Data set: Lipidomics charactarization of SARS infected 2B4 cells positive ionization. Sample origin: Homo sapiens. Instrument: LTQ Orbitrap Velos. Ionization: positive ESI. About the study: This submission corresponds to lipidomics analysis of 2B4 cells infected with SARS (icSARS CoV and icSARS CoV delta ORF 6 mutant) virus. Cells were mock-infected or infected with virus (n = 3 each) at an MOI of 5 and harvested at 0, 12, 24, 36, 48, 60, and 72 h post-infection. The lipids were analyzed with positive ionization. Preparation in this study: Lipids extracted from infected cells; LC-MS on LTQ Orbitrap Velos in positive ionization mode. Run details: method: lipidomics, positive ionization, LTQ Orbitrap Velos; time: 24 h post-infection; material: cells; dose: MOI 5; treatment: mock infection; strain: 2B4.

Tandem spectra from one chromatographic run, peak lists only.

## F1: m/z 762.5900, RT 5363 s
184.015:999 577.550:427 185.014:168 719.507:108 186.063:96 744.658:90 578.359:46 621.584:42 631.168:41

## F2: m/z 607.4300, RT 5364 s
551.410:999 265.328:176 266.302:141 267.196:135 598.837:111 590.525:67 248.295:56 532.568:55 495.333:54 321.227:48 589.640:44 322.391:41

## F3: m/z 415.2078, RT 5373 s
119.072:999 295.170:230 277.162:98 397.159:86 127.041:46

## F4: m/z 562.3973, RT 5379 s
545.371:999 544.609:656 502.566:298 436.898:286 554.004:255 551.978:217 395.213:214 219.100:184 385.377:183 480.149:183 517.306:155 383.256:150 411.214:148 503.876:145

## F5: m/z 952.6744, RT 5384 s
935.878:999 605.691:837 867.808:513 935.013:468 692.692:438 633.645:276 286.975:273 665.169:261 499.275:258 651.706:243 894.603:216 654.526:196 690.886:190 923.168:185

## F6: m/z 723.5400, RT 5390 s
599.585:999 664.626:240 705.644:126 364.345:125 249.243:117 625.601:103 467.410:91 706.676:90 608.531:45 597.677:45 444.265:44

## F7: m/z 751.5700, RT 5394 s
364.321:999 390.294:822 365.268:765 388.361:613 733.567:528 391.270:518 610.886:380 627.559:336 392.341:197 734.683:182 592.682:177 609.694:161 709.692:156 628.769:150

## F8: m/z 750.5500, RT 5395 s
390.270:999 364.326:848 387.318:487 732.668:442 392.298:415 365.319:161 359.291:145 361.253:135 609.598:135 707.542:120 652.552:93 700.242:69 663.514:60 626.553:45

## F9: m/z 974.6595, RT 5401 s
655.626:999 627.807:510 843.665:301 956.792:288 607.139:199 377.448:157 857.858:149 838.531:146 714.351:127 749.573:110 789.264:88 603.412:81 889.422:73 675.007:70

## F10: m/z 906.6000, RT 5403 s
605.527:999 821.592:831 607.600:440 646.681:274 577.481:253 889.983:248 606.750:240 889.001:239 639.520:183 624.625:126 805.631:110 578.676:79 770.819:79 647.651:75

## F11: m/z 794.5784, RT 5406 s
523.566:999 653.600:888 183.957:841 735.550:560 549.489:549 521.499:412 777.716:356 457.212:260 437.354:246 495.565:240 199.137:203 736.518:180 551.687:176 464.202:162

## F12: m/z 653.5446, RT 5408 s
341.385:999 369.364:629 636.422:520 367.367:434 185.160:384 161.199:336 199.179:316 213.169:287 342.307:286 635.184:266 343.312:246 227.214:241 214.259:221 313.354:221
